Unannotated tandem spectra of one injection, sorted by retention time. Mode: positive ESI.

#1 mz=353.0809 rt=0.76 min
tall, over 50% at m/z 353.0772.
medium, 10 to 50% at m/z 115.0386,128.9263,129.0008,187.9975,294.9229,295.1176,303.1766,324.1640,324.8372.

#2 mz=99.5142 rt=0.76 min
tall, over 50% at m/z 87.0060.
medium, 10 to 50% at m/z 78.0000,82.9982,88.0064,90.0103,96.0108,97.0111.
short, up to 10% at m/z 89.0048,90.9490,98.0075.

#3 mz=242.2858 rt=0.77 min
tall, over 50% at m/z 242.2823.
medium, 10 to 50% at m/z 107.0914,114.0662,129.0053,169.0194,174.0441,218.0433,223.0916,227.0461,230.0483.

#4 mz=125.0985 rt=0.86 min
tall, over 50% at m/z 125.0977.
medium, 10 to 50% at m/z 84.9620,96.0465,97.0663,97.1073,107.0877,110.0575.
short, up to 10% at m/z 102.9742,108.0894.

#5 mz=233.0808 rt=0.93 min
tall, over 50% at m/z 233.0806.
medium, 10 to 50% at m/z 100.0382,100.0839,111.0818,139.0773,143.0341,162.0578,195.0982,199.0986,201.0037.

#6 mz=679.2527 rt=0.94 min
tall, over 50% at m/z 337.1071,365.1372.
medium, 10 to 50% at m/z 338.1114,366.1386.
short, up to 10% at m/z 164.0813,167.0752,205.1025,285.1294,393.0647,501.1558.

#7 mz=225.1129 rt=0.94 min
tall, over 50% at m/z 225.1125.
medium, 10 to 50% at m/z 97.1054,105.0360,109.0671,114.0921,119.0917,133.0625,143.1174,209.1526,215.1149.

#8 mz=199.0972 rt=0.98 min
tall, over 50% at m/z 99.0447,181.0929,199.0936.
medium, 10 to 50% at m/z 105.0380,107.0894,109.0650,139.0726,152.1130,161.0421,182.0811.

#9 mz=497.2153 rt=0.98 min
tall, over 50% at m/z 337.1072.
medium, 10 to 50% at m/z 185.0833,209.0894,317.1238,338.1102,365.1401.
short, up to 10% at m/z 133.0530,167.0726,263.0806,337.1493.

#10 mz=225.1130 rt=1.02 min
tall, over 50% at m/z 225.1105.
medium, 10 to 50% at m/z 114.0914,174.0730,190.0884,195.0982,196.0712,197.0495,202.0874,207.1400,223.0977.

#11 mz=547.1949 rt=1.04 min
tall, over 50% at m/z 337.1084.
medium, 10 to 50% at m/z 205.0940,223.0947,233.0812,338.1093,369.1163.
short, up to 10% at m/z 234.0834,315.0205,349.1705,351.1085.

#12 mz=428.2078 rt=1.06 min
tall, over 50% at m/z 114.0924.
medium, 10 to 50% at m/z 88.1149,149.0612,183.1045,202.1383,218.1343,219.1837,225.1105,227.1317,265.1506.

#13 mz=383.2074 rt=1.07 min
tall, over 50% at m/z 183.1002,223.0954,225.1136.
medium, 10 to 50% at m/z 115.1111,184.1084,185.0815,205.0712,207.0648,224.0977,239.0811.

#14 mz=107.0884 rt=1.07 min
tall, over 50% at m/z 107.0862.
medium, 10 to 50% at m/z 78.0363,79.0582.

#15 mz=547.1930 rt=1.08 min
tall, over 50% at m/z 337.1053.
medium, 10 to 50% at m/z 233.0790,338.1144,407.0539.
short, up to 10% at m/z 173.0829,221.1334,223.1006,233.1553,376.1770,525.9829.

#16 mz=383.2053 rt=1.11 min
tall, over 50% at m/z 183.1020,223.0958,225.1094.
medium, 10 to 50% at m/z 184.1037,197.0856,224.0999,226.1173,231.0926,331.1589,381.1371.

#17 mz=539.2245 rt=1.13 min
tall, over 50% at m/z 337.1058.
medium, 10 to 50% at m/z 225.1129,338.1090.
short, up to 10% at m/z 195.0064,226.1089,267.0864,292.0961,365.1442,391.0373,489.2184.

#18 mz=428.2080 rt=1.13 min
tall, over 50% at m/z 114.0931.
medium, 10 to 50% at m/z 132.1353,141.0912,167.0711,183.1017,211.0609,225.1135,243.0563,267.1520,392.1230.

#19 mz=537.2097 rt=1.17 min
tall, over 50% at m/z 337.1068.
medium, 10 to 50% at m/z 225.1118,226.1105,338.1125,353.0892.
short, up to 10% at m/z 166.0937,185.0573,265.1118,283.0287,416.1139.

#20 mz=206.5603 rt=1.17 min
tall, over 50% at m/z 105.0381,159.1056,174.0441,187.0992,188.0708.
medium, 10 to 50% at m/z 105.0523,118.0667,122.0438,149.0031,169.0854.

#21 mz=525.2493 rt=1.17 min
tall, over 50% at m/z 337.1057,365.1369,366.1403.
medium, 10 to 50% at m/z 167.0379,181.0552,183.1530,243.0937,358.0710,367.1434,412.1292.

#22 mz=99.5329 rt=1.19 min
tall, over 50% at m/z 81.0735.

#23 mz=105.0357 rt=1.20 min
tall, over 50% at m/z 105.0353.
short, up to 10% at m/z 77.0386.

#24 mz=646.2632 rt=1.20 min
tall, over 50% at m/z 149.0617,315.1222,337.1063.
medium, 10 to 50% at m/z 150.0671,304.7224,316.1271,332.1497.
short, up to 10% at m/z 149.0201,199.0637,391.1162.

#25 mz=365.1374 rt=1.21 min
tall, over 50% at m/z 365.1394.
medium, 10 to 50% at m/z 168.0784,181.0862,207.0658.
short, up to 10% at m/z 135.1089,167.0697,183.1035,208.0854,270.1001,283.0888.

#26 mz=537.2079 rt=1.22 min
tall, over 50% at m/z 337.1057.
medium, 10 to 50% at m/z 225.1142,338.1103.
short, up to 10% at m/z 170.0444,170.0910,199.1086,245.2899,365.1407,375.1482,381.1196.

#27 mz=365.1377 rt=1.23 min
tall, over 50% at m/z 365.1374.
medium, 10 to 50% at m/z 163.0894,167.0698,170.1403,183.0988,208.1342,302.1114.
short, up to 10% at m/z 120.0840,139.0749,180.0588.

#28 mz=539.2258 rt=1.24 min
tall, over 50% at m/z 337.1073.
medium, 10 to 50% at m/z 225.1124,338.1106,339.1124,365.1389.
short, up to 10% at m/z 209.1190,223.0939,269.1371,313.1743,379.0664.

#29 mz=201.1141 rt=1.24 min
tall, over 50% at m/z 91.0532,127.0781,141.0920,154.0931,155.1436,167.0775,182.0435,183.0997,189.0756,201.1164.

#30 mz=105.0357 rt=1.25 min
tall, over 50% at m/z 105.0377.
short, up to 10% at m/z 83.0543.

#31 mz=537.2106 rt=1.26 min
tall, over 50% at m/z 337.1051.
medium, 10 to 50% at m/z 223.0948,225.1139,338.1108,365.1382,371.0858.
short, up to 10% at m/z 261.1038,283.1390,292.0250,336.2589.

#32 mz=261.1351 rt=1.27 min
tall, over 50% at m/z 153.0972,225.1556,261.1343.
medium, 10 to 50% at m/z 95.0866,101.0628,111.0441,123.0826,137.0984,213.1224,223.1006.

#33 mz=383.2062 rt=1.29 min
tall, over 50% at m/z 183.0997,223.0972.
medium, 10 to 50% at m/z 141.1409,184.1039,199.0947,225.1133,227.1212,235.0716,279.0862,381.1174.

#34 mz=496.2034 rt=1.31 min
tall, over 50% at m/z 337.1059.
medium, 10 to 50% at m/z 185.0836,338.1127.
short, up to 10% at m/z 115.0427,186.0853,197.0831,209.0836,227.0924,281.1469,295.0768.

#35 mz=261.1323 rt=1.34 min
tall, over 50% at m/z 102.0564,121.1035,123.0826,132.1037,167.1089,171.1089,225.1515,229.0395,239.0873,243.0782.

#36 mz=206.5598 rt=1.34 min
tall, over 50% at m/z 151.0768,153.0929,160.9948,165.0859,168.0697,171.1057,179.0786.
medium, 10 to 50% at m/z 113.0621,126.0846,185.0681.

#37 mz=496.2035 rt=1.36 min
tall, over 50% at m/z 337.1050.
medium, 10 to 50% at m/z 185.0823,186.0854,281.0972,338.1085,347.1362.
short, up to 10% at m/z 209.0808,263.0884,315.0944,317.1221.

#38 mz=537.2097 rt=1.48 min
tall, over 50% at m/z 337.1049.
medium, 10 to 50% at m/z 225.1110,338.1075,365.1362.
short, up to 10% at m/z 147.1090,157.1157,161.0672,338.1445,395.0939,437.0220.

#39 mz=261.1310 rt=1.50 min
tall, over 50% at m/z 261.1331.
medium, 10 to 50% at m/z 102.0705,109.0983,113.1044,186.0863,203.0721,215.0567,223.1393,225.1529,244.1330.

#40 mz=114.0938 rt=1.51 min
tall, over 50% at m/z 114.0936.
short, up to 10% at m/z 74.9487,95.0885,96.0814,97.0658,97.1015,100.0303,108.0626,110.8745,111.8668.

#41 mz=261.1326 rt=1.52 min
tall, over 50% at m/z 261.1314.
medium, 10 to 50% at m/z 133.1015,143.1077,168.0723,169.0918,172.1428,186.1134,207.1088,227.1668,246.1094.

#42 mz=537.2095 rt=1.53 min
tall, over 50% at m/z 337.1069.
medium, 10 to 50% at m/z 225.1116,338.1150,365.1369.
short, up to 10% at m/z 107.0894,185.0908,185.1194,220.0793,297.1325,339.1093.

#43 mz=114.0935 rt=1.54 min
tall, over 50% at m/z 114.0942.
short, up to 10% at m/z 85.0976,89.1235,96.0855,97.0662,97.9908,98.9950,107.0317,110.9184.

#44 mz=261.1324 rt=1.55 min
tall, over 50% at m/z 261.1320.
medium, 10 to 50% at m/z 127.0820,127.1112,143.1101,151.0746,207.1058,220.0880,224.1587,225.1156,228.1707.

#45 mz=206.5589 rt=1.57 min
tall, over 50% at m/z 105.0385,119.1535,137.0451,147.0440,149.0956,149.1110,153.0977,155.1064,160.9942,187.0966.

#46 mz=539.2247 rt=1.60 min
tall, over 50% at m/z 337.1065.
medium, 10 to 50% at m/z 223.0948,225.1109,338.1085,339.1122,365.1408.
short, up to 10% at m/z 155.9294,185.0786,283.1501,337.1510.

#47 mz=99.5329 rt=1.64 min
tall, over 50% at m/z 79.0157,80.9965.

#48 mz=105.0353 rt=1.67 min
tall, over 50% at m/z 79.0210,105.0370.
medium, 10 to 50% at m/z 77.0420.

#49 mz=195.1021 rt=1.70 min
tall, over 50% at m/z 195.0999.
medium, 10 to 50% at m/z 93.0735,103.0569,117.0901,134.9794,135.0828,148.0460,171.9679,177.0978,180.0800.

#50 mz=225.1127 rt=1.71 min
tall, over 50% at m/z 225.1111.
medium, 10 to 50% at m/z 109.0692,141.9591,149.1010,151.1133,166.1269,167.0712,207.1381,208.0882,209.1590.

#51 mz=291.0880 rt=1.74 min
tall, over 50% at m/z 123.0447,132.9272,139.0428,165.0581,183.1098,207.0729,255.1271.
medium, 10 to 50% at m/z 96.0543,177.0607,255.0933.

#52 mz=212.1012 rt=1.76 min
tall, over 50% at m/z 149.0626.
medium, 10 to 50% at m/z 105.0372,150.0658,155.0755,167.0737.
short, up to 10% at m/z 81.0108,95.0594,121.1012,147.1043,195.1075.

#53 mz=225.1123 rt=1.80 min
tall, over 50% at m/z 225.1106.
medium, 10 to 50% at m/z 85.0628,94.0735,149.1293,150.0459,151.0397,152.0468,205.0598,207.1357,209.1180.

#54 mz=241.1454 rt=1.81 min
tall, over 50% at m/z 163.0815,183.1072,223.0966,241.1479.
medium, 10 to 50% at m/z 99.0472,125.0642,154.1335,161.0976,222.1040,222.1455.

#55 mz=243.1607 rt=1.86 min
tall, over 50% at m/z 84.0829,99.0465,119.0883,180.1395,189.1275,195.1453,206.0686,207.1024,207.1391,227.1329.

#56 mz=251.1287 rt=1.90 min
tall, over 50% at m/z 251.1264.
medium, 10 to 50% at m/z 94.0679,97.0762,123.0805,127.0778,137.1361,147.0105,153.0906,191.0711,223.1335.

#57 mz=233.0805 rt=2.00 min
tall, over 50% at m/z 233.0804.
medium, 10 to 50% at m/z 119.0527,139.0777,146.8609,155.0644,164.0301,181.0902,192.0586,197.1205,202.0626.

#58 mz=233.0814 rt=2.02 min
tall, over 50% at m/z 233.0812.
medium, 10 to 50% at m/z 109.0297,118.0511,151.0361,172.1333,183.0722,202.0477,209.0667,211.0613,215.1280.

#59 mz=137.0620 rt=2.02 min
tall, over 50% at m/z 137.0628.
medium, 10 to 50% at m/z 93.0717,95.0342,111.0818,114.9703,116.0428,119.0515,120.0687,122.0393,127.0350.

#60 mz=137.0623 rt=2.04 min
tall, over 50% at m/z 137.0607.
medium, 10 to 50% at m/z 85.0683,94.0446,109.1045,124.9954,125.0554.

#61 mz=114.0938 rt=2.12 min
tall, over 50% at m/z 114.0937.
medium, 10 to 50% at m/z 97.0702.
short, up to 10% at m/z 78.0170,97.0310.

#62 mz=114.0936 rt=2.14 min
tall, over 50% at m/z 114.0938.
short, up to 10% at m/z 96.0914,97.0271,97.0898,111.0881.

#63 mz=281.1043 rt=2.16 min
tall, over 50% at m/z 185.0829,259.0688,263.0945,265.2559,268.0753,281.1035.
medium, 10 to 50% at m/z 219.1042,247.1358,264.1041,265.1538.

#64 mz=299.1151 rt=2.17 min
tall, over 50% at m/z 97.0623,181.0552,181.0870,183.1028,194.0621,263.1184,268.0714,281.1032,281.1505,283.1794.

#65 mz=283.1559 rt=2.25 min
tall, over 50% at m/z 283.1546.
medium, 10 to 50% at m/z 111.0818,121.1035,139.1147,155.0743,191.1052,229.1247,247.1368,249.1498,265.1474.

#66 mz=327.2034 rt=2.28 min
tall, over 50% at m/z 168.1068,308.1927,325.1741.
medium, 10 to 50% at m/z 133.0865,143.1125,165.0959,178.0610,222.0891,222.1335,324.1674.

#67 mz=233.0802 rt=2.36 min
tall, over 50% at m/z 233.0805.
medium, 10 to 50% at m/z 82.0789,141.0925,179.1422,197.1202,207.1419,210.0743,215.1306,217.1428,222.1245.

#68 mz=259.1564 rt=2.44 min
tall, over 50% at m/z 99.0425,139.0769,165.0959,177.1311,205.1260,207.1042,207.1390,223.1347,225.1143,242.1459.

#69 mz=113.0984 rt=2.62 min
tall, over 50% at m/z 95.0865,113.0991.
medium, 10 to 50% at m/z 82.0987,88.8684,91.0043,95.0497,111.0817.

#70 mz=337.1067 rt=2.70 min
tall, over 50% at m/z 337.1071.
medium, 10 to 50% at m/z 183.1053.
short, up to 10% at m/z 99.9963,123.0604,203.0831,211.0753,240.8978,318.2071,319.1582,335.1501.

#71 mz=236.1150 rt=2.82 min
tall, over 50% at m/z 159.0664.
medium, 10 to 50% at m/z 83.0615,152.0736,161.0999,173.1162,177.0901,187.0716,218.1283,220.1388,236.1147.

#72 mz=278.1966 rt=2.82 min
tall, over 50% at m/z 125.0981,143.1064,225.0910,243.1602,245.1381.
medium, 10 to 50% at m/z 113.0662,131.0771,233.1325,259.1526,265.0724.

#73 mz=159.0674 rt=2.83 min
tall, over 50% at m/z 159.0673.
medium, 10 to 50% at m/z 95.0884,99.0820,107.0913,113.0965,117.0550,117.0886,140.0493,141.0925,145.0547.

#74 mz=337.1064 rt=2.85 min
tall, over 50% at m/z 337.1060.
medium, 10 to 50% at m/z 183.1040,243.1705,317.1634.
short, up to 10% at m/z 191.0511,232.2207,268.1492,289.1709,321.1958,321.2207.

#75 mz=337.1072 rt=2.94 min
tall, over 50% at m/z 337.1078.
medium, 10 to 50% at m/z 105.0379,191.1091,207.1046,253.0431,318.1667,335.1898.
short, up to 10% at m/z 139.1545,174.0938,190.0882.

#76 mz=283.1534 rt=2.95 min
tall, over 50% at m/z 99.0455,135.0815,167.1045,183.1028,247.1357,265.1436,283.1524.
medium, 10 to 50% at m/z 95.0884,133.1037,205.1272.

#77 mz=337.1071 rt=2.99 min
tall, over 50% at m/z 337.1065.
medium, 10 to 50% at m/z 89.0623.
short, up to 10% at m/z 97.0838,133.0874,137.0605,209.1189,274.1387,302.1804,318.2250,335.1888.

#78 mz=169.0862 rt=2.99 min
tall, over 50% at m/z 169.0892.
medium, 10 to 50% at m/z 74.8816,93.0683,106.0366,125.0643,125.0998,143.1315,149.0637,149.0953,158.0640.

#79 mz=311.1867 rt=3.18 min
tall, over 50% at m/z 123.0830,125.0627,135.0795,167.0786,173.0951,209.1170,275.2025,291.2011,293.2155,311.1834.

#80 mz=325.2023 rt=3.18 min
tall, over 50% at m/z 325.2000.
medium, 10 to 50% at m/z 95.0532,137.0973,149.0611,165.0959,305.1748,307.1915,309.2053,323.1454,323.1837.

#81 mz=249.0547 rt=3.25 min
tall, over 50% at m/z 105.0379,249.0554.
medium, 10 to 50% at m/z 113.1000,169.1071,173.1142,188.0818,191.0748,217.0960,225.0047,231.1651.

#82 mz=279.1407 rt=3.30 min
tall, over 50% at m/z 223.0781,279.1409.
medium, 10 to 50% at m/z 125.0641,127.0394,178.0769,186.0628,237.0925,258.0802,263.1590,267.0905.

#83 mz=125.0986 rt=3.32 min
tall, over 50% at m/z 125.0986.
medium, 10 to 50% at m/z 81.0734,83.0489,95.0923,96.0855,107.0872,118.0040.
short, up to 10% at m/z 97.1014,109.1086.

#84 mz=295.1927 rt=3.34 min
tall, over 50% at m/z 93.0728,99.0471,135.1172,149.0966,153.0925,211.1352,259.1568,277.1833,279.1416.
medium, 10 to 50% at m/z 295.1969.

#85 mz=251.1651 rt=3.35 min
tall, over 50% at m/z 251.1619.
medium, 10 to 50% at m/z 108.1285,125.1020,132.0918,134.1100,163.0816,175.1149,176.1429,197.1401,233.1573.

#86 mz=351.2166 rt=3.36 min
tall, over 50% at m/z 351.2166.
medium, 10 to 50% at m/z 235.0989,317.2164,349.1630,349.1996.
short, up to 10% at m/z 91.0574,193.0874,233.1164,313.1354,333.2063.

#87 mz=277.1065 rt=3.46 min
tall, over 50% at m/z 277.1078.
medium, 10 to 50% at m/z 90.0585,100.0480,105.9260,133.1036,147.1162,160.1174,223.7747,226.1181,232.1773.

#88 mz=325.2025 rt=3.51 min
tall, over 50% at m/z 111.0830,121.0662,149.0963,155.1064,163.1147,251.1635,307.1882,309.1710,309.2058,325.2042.

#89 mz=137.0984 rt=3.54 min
tall, over 50% at m/z 137.0996.
medium, 10 to 50% at m/z 81.0359,91.0575,93.0706,95.0846,95.1040,109.1034,118.0731,119.0862,120.0862.

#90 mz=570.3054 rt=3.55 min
tall, over 50% at m/z 184.0757,570.3059.
medium, 10 to 50% at m/z 185.0794,567.3063,568.3003.
short, up to 10% at m/z 161.0597,164.0784,205.1252,220.1411,361.1573.

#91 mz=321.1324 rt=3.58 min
tall, over 50% at m/z 321.1334.
medium, 10 to 50% at m/z 125.0620,141.0989,159.1174,167.0772,203.1172,245.1558,265.1516,269.1570,305.1833.

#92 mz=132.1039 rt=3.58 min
tall, over 50% at m/z 132.1048.
medium, 10 to 50% at m/z 86.0975,96.0524.

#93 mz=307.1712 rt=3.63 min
tall, over 50% at m/z 91.0556,97.0667,101.0627,107.0530,123.0838,131.0512,193.1252,273.1469,291.2077,292.2270.

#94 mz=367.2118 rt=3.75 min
tall, over 50% at m/z 365.1402,367.2072.
medium, 10 to 50% at m/z 119.0874,123.0843,137.0632,173.0986,183.1029,349.2038,351.2236,365.1921.

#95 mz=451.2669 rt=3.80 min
tall, over 50% at m/z 451.2694.
medium, 10 to 50% at m/z 133.0902,199.1296,227.1285,245.1399,261.1378,413.2146,431.2320,449.1776,449.2538.

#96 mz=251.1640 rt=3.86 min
tall, over 50% at m/z 251.1630.
medium, 10 to 50% at m/z 91.0574,95.0884,133.1036,174.2170,175.1971,189.1602,233.1181,233.1686,234.1517.

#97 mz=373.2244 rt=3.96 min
tall, over 50% at m/z 149.0612,339.2166,373.2196.
medium, 10 to 50% at m/z 97.1034,107.0831,123.0816,172.1817,227.1295,254.1896,317.2115.

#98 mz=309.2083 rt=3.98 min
tall, over 50% at m/z 209.1555,227.1666,273.1834,293.2176,309.2126.
medium, 10 to 50% at m/z 109.0667,151.1153,153.0922,290.1840,307.2089.

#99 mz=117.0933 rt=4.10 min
tall, over 50% at m/z 99.0840,100.0858,117.0900.

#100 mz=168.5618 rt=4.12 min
tall, over 50% at m/z 105.0355.
medium, 10 to 50% at m/z 96.9976,99.0088,106.0386,109.1120,123.1225,141.0911,151.0824,157.0599,161.9565.

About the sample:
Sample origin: Homo sapiens
Acquired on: maXis
Preparation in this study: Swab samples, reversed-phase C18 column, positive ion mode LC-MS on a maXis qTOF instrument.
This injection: method: C18 column, positive mode, maXis; material: swab, mouth
Dataset: Surferbiome Morocco
